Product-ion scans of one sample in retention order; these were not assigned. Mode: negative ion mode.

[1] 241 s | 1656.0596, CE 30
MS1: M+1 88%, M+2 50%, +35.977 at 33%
- 304.251	100
- 1229.913	30
- 126.298	23
- 1140.371	22
- 711.392	22
- 1339.364	20
- 597.697	18
- 91.869	18
- 723.024	18
- 105.665	17
- 74.428	17
- 106.566	17
- 113.557	15

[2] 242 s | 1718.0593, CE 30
- 883.533	100
- 833.522	82
- 281.249	80
- 241.011	62
- 303.233	42
- 78.958	33
- 279.231	28
- 304.229	25
- 152.995	21
- 304.266	17
- 255.234	13
- 253.217	12
- 348.737	10
- 403.437	10
- 1623.033	10
- 1262.530	10
- 501.543	9
- 141.740	8
- 74.094	8
- 180.123	7
- 72.863	7

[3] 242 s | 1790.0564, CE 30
- 281.250	100
- 884.537	88
- 883.528	85
- 241.012	72
- 303.233	69
- 304.227	48
- 152.995	26
- 78.958	23
- 97.342	14
- 283.420	13
- 141.022	13
- 569.927	12
- 72.793	12
- 192.895	11

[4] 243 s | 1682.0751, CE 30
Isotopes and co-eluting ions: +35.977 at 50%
- 883.545	100
- 304.233	52
- 281.250	37
- 241.013	23
- 303.233	22
- 583.994	13
- 711.376	13
- 213.933	13
- 922.167	12
- 478.532	12
- 191.837	11
- 98.208	11
- 134.022	10
- 76.239	9
- 70.820	9

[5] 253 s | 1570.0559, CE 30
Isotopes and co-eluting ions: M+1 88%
- 281.249	100
- 304.247	23
- 773.532	20
- 714.280	5
- 530.491	4
- 270.880	4
- 161.676	4
- 350.556	3
- 101.450	3
- 192.481	3
- 92.845	3
- 71.638	3

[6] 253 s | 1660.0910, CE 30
- 885.550	100
- 305.251	30
- 152.995	22
- 281.250	21
- 265.955	19
- 142.060	16
- 106.478	15

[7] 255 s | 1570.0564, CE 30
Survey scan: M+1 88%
- 281.249	100
- 304.249	41
- 773.533	24
- 713.404	8
- 1190.921	8
- 1277.775	7
- 255.840	7
- 487.695	7
- 214.253	7
- 157.762	7
- 396.228	6
- 97.566	6

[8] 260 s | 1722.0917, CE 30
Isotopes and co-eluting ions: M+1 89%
- 885.548	100
- 281.249	78
- 835.528	59
- 241.012	58
- 304.243	46
- 305.249	39
- 255.233	34
- 152.995	19
- 78.958	19
- 886.552	12
- 904.314	10
- 508.567	10
- 711.341	10
- 223.002	9
- 570.351	9
- 500.160	9
- 152.403	9
- 142.071	9
- 489.350	8
- 128.269	8
- 545.068	8

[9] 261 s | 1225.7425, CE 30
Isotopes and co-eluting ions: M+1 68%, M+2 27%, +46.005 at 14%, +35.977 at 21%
- 113.023	100
- 304.231	80
- 1225.734	69
- 71.013	39
- 714.334	37
- 101.023	25
- 241.004	21
- 518.846	21
- 307.142	20
- 1185.800	18
- 234.174	17

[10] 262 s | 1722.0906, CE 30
- 885.555	100
- 281.249	80
- 835.543	79
- 241.011	42
- 305.249	42
- 304.265	28
- 78.958	18
- 304.226	18
- 152.995	15
- 255.233	14
- 714.434	11
- 579.288	11
- 718.609	11
- 1413.866	10
- 1260.070	9
- 74.337	9
- 269.281	9

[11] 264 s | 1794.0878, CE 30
- 885.544	100
- 283.265	94
- 304.233	90
- 886.550	86
- 241.012	73
- 303.232	40
- 714.354	34
- 152.995	23
- 78.958	23
- 244.965	17

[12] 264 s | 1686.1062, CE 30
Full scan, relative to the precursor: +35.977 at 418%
- 885.555	100
- 283.264	55
- 303.232	30
- 241.011	30
- 78.958	23
- 304.231	15
- 223.001	12
- 419.257	9
- 491.530	8
- 152.995	8
- 217.155	8
- 473.423	8
- 204.357	7
- 732.755	7
- 351.599	7
- 236.125	7
- 533.638	6
- 88.639	6
- 85.478	6
- 215.110	6
- 267.279	6

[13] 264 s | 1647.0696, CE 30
- 304.252	100
- 711.331	23
- 480.189	22
- 570.134	22
- 1112.253	21
- 163.533	21
- 71.577	20
- 136.621	20
- 140.642	18
- 76.320	17

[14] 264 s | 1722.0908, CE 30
- 885.553	100
- 835.538	82
- 241.012	59
- 283.264	37
- 152.995	25
- 281.248	23
- 255.233	21
- 304.227	20
- 303.233	19
- 78.958	19
- 304.269	10
- 886.542	10
- 713.888	7
- 223.000	6
- 569.957	6
- 1193.262	5
- 178.886	5
- 148.478	5
- 1124.778	5
- 348.283	5
- 187.252	5
- 189.144	5
- 121.177	4
- 103.722	4
- 76.094	4

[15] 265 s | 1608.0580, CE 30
- 304.241	100
- 886.548	27
- 532.479	27
- 210.816	26
- 176.098	25
- 79.563	23
- 324.211	23
- 154.461	22
- 358.102	22
- 73.259	20
- 96.490	19

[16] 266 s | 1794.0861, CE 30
- 283.265	100
- 886.552	91
- 885.550	90
- 241.011	70
- 303.233	68
- 78.958	58
- 304.254	41
- 152.996	26
- 550.004	21
- 284.269	18
- 419.255	18
- 192.029	14
- 209.749	14

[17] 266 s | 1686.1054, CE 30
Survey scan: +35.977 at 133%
- 885.547	100
- 304.229	83
- 304.271	40
- 283.264	33
- 714.468	31
- 303.233	23
- 1462.547	22
- 1091.739	22
- 732.307	20
- 108.790	19
- 494.664	18
- 101.753	17

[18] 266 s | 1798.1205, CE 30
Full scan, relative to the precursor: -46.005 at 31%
- 241.012	100
- 283.264	98
- 912.564	95
- 911.572	93
- 885.547	83
- 886.553	77
- 304.242	54
- 152.995	45
- 78.958	38
- 303.233	34
- 581.310	19
- 711.317	14
- 329.249	13
- 223.001	11
- 229.552	11
- 582.318	9
- 510.128	9
- 151.562	9
- 89.757	7

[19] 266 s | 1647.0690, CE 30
- 304.263	100
- 885.550	47
- 668.687	39
- 164.155	33
- 227.020	32
- 74.217	30
- 135.960	30
- 487.529	27

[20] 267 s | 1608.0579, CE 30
- 885.551	100
- 304.246	34
- 283.265	32
- 303.233	11
- 241.011	10
- 78.958	10
- 1430.120	8
- 1588.000	7
- 88.913	6
- 127.972	6
- 385.809	6
- 207.713	6
- 77.740	5
- 160.357	5
- 100.609	5
- 102.388	5

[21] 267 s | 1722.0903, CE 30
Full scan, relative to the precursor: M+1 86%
- 885.540	100
- 304.240	95
- 283.263	88
- 241.011	63
- 303.232	31
- 835.533	30
- 253.217	24
- 714.062	24
- 468.515	20
- 78.958	20
- 441.892	18
- 297.044	18
- 83.266	17

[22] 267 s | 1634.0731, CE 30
- 885.547	100
- 304.231	60
- 303.234	34
- 283.265	30
- 241.013	29
- 711.340	25
- 1542.509	19
- 200.959	19
- 306.905	18
- 155.325	17
- 94.470	17
- 328.574	16
- 163.379	16
- 152.994	16
- 280.478	16
- 635.411	16
- 80.947	15
- 101.760	15

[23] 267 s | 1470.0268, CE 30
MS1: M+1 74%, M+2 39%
- 255.233	100
- 304.260	69
- 281.248	49
- 721.508	18
- 714.249	17
- 1333.785	13
- 683.597	12
- 112.953	12
- 618.973	10

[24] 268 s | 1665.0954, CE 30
- 885.556	100
- 283.265	100
- 304.264	67
- 241.011	53
- 304.225	37
- 712.738	35
- 303.235	28
- 217.567	27
- 1645.427	26
- 455.704	26
- 982.520	25
- 259.194	24
- 104.682	23
- 1047.224	23
- 71.794	21

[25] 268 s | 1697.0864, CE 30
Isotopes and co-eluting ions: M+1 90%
- 304.254	100
- 886.550	96
- 283.265	92
- 885.551	91
- 241.011	60
- 303.232	37
- 152.995	35
- 714.280	35
- 300.777	21
- 115.437	20
- 419.265	20
- 615.718	20
- 97.698	19
- 273.461	18
- 182.403	18
- 80.601	17

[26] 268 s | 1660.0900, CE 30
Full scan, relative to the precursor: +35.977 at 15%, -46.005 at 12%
- 911.558	100
- 304.247	95
- 711.315	26
- 529.001	20
- 1488.065	19
- 1272.012	19
- 848.841	19
- 125.052	18
- 337.958	17
- 220.262	17
- 127.413	16

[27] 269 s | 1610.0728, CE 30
- 861.548	100
- 304.233	84
- 713.491	26
- 1262.800	24
- 281.251	20
- 354.206	19
- 84.917	19
- 136.852	19
- 116.750	19
- 551.940	18
- 83.950	16

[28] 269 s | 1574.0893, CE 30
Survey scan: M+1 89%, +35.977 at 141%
- 304.249	100
- 281.250	83
- 333.279	60
- 713.251	26
- 825.569	19
- 679.115	16
- 612.605	16
- 304.211	15
- 112.440	15
- 199.785	15
- 500.087	14
- 245.633	14
- 109.804	14

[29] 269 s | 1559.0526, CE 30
- 304.260	100
- 283.263	100
- 152.996	40
- 419.256	39
- 711.250	36
- 141.521	24
- 93.438	23
- 1099.113	22
- 85.567	22
- 176.579	22
- 76.446	21
- 275.271	21
- 73.952	20
- 76.277	19

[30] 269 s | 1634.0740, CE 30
- 885.552	100
- 304.261	58
- 283.264	23
- 714.424	22
- 303.234	15
- 1132.980	13
- 106.118	10
- 260.689	10

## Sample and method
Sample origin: Homo sapiens
MS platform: Thermo Q Exactive HF hybrid Orbitrap
Preparation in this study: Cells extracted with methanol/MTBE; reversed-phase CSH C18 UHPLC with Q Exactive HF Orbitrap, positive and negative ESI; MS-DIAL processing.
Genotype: HADHA mutant
Mass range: highmz
Material: iPSC-derived cardiomyocytes
Method: reversed phase C18, negative mode
Time: 6 days
Treatment: fatty acid supplementation
Dataset: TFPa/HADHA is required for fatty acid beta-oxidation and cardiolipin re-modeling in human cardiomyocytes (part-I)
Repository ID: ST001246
